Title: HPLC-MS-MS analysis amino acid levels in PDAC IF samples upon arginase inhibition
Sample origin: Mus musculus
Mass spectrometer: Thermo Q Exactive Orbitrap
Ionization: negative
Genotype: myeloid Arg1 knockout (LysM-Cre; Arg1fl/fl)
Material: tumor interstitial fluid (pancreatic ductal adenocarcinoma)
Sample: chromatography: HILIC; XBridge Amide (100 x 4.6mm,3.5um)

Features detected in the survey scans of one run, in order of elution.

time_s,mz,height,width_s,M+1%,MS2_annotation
548,229.0118,7.8e5,15,6,
548,323.0288,7.5e5,13,11,
550,341.1093,4.6e6,13,13,
550,401.1305,4.0e6,13,15,
550,119.0350,3.2e6,66,-,
550,377.0860,3.0e6,9,13,
551,154.0623,5.7e6,19,6,histidine; C6H9N3O2 [M-H]-
551,163.0735,5.1e6,17,-,
551,161.0456,2.9e6,15,6,
551,65.0145,1.3e6,19,-,
551,446.1518,8.9e5,7,16,
551,142.9752,7.8e5,6,-,
551,431.1410,7.3e5,6,18,
551,221.0666,5.7e5,15,10,
554,119.0170,1.5e6,10,3,
554,179.0382,1.5e6,12,5,
554,101.0243,1.3e6,22,-,
554,96.9600,1.1e6,12,-,
555,89.0247,3.5e7,7,3,
557,156.9909,1.1e8,7,4,
560,90.0279,9.2e5,9,-,
564,156.9909,1.7e8,16,5,
564,352.9452,1.1e7,12,9,
564,254.9679,9.5e6,15,6,
564,450.9221,4.1e6,12,10,
564,142.9752,4.0e6,17,3,
564,132.9465,1.5e6,17,2,
564,187.0015,1.3e6,17,7,
564,101.0243,9.3e5,59,-,
567,89.0247,2.3e7,7,-,
567,128.0354,1.2e6,55,-,C5H6NO3-
567,156.9976,1.1e6,20,-,
568,239.0772,5.2e6,13,8,
568,179.0562,4.0e6,13,7,
568,127.0013,2.1e6,6,-,
568,156.9963,8.4e5,22,-,
570,434.9485,3.3e6,10,10,
570,141.0103,9.7e5,7,-,
573,238.9939,1.3e7,14,6,
573,336.9712,8.7e6,10,9,
573,141.0098,2.1e6,20,-,
574,418.9744,6.5e6,11,11,
574,116.9725,1.9e6,9,4,
574,141.0623,1.0e6,4,-,
577,320.9973,1.9e7,18,7,
577,403.0005,1.1e7,21,10,
578,60.0171,3.6e6,23,-,
580,141.0170,4.5e8,13,5,
583,485.0032,5.6e6,23,14,
583,60.0172,3.6e6,10,-,
583,171.0276,2.5e6,45,-,
583,404.9977,6.2e5,23,-,
584,141.0169,4.7e8,7,4,
584,223.0200,6.0e7,37,6,
584,127.0014,9.0e6,32,4,
585,305.0232,5.0e7,34,9,
585,387.0265,2.8e7,32,11,
585,469.0295,9.8e6,31,13,
585,291.0074,1.4e6,34,10,
585,209.0043,1.1e6,35,8,
585,373.0109,8.0e5,30,-,
585,345.0160,6.0e5,41,10,
587,141.0227,2.7e6,45,-,
588,141.0276,6.5e5,30,-,
590,116.9725,2.6e6,20,-,
591,141.0169,4.4e8,16,-,
591,89.0247,1.7e7,14,-,
591,60.0171,3.3e6,10,-,
591,118.9696,8.0e5,52,-,
591,389.0312,6.2e5,32,-,
593,140.9980,7.3e5,10,-,
593,141.0260,6.6e5,45,-,
594,140.9724,1.1e6,10,-,
594,124.0016,6.6e5,41,8,
595,141.0118,2.8e6,32,-,
598,141.0623,1.1e6,17,-,
598,141.1928,7.1e5,11,-,
601,140.9730,8.7e5,10,-,
604,119.0350,2.6e6,14,-,
605,141.0125,2.1e6,17,-,
607,88.0406,1.5e6,10,-,
609,89.0247,1.6e7,10,-,
609,60.0171,3.7e6,10,2,
609,61.0180,2.1e6,8,-,
611,140.0121,2.1e6,16,-,
614,61.0180,2.1e6,8,-,
614,222.0149,7.9e5,33,-,
615,89.0247,1.9e7,11,-,
617,60.0171,3.5e6,13,-,
618,89.0247,1.9e7,4,-,
618,119.0170,3.7e6,10,4,
618,179.0382,3.5e6,9,4,
618,61.0180,2.1e6,7,-,
618,96.9695,8.5e5,24,-,
619,221.0306,1.5e6,7,-,
619,99.0062,7.5e5,30,-,
621,61.9882,1.1e6,6,-,
624,61.9882,2.1e6,9,-,
625,155.0018,1.8e6,34,-,
625,191.0198,9.0e5,129,7,
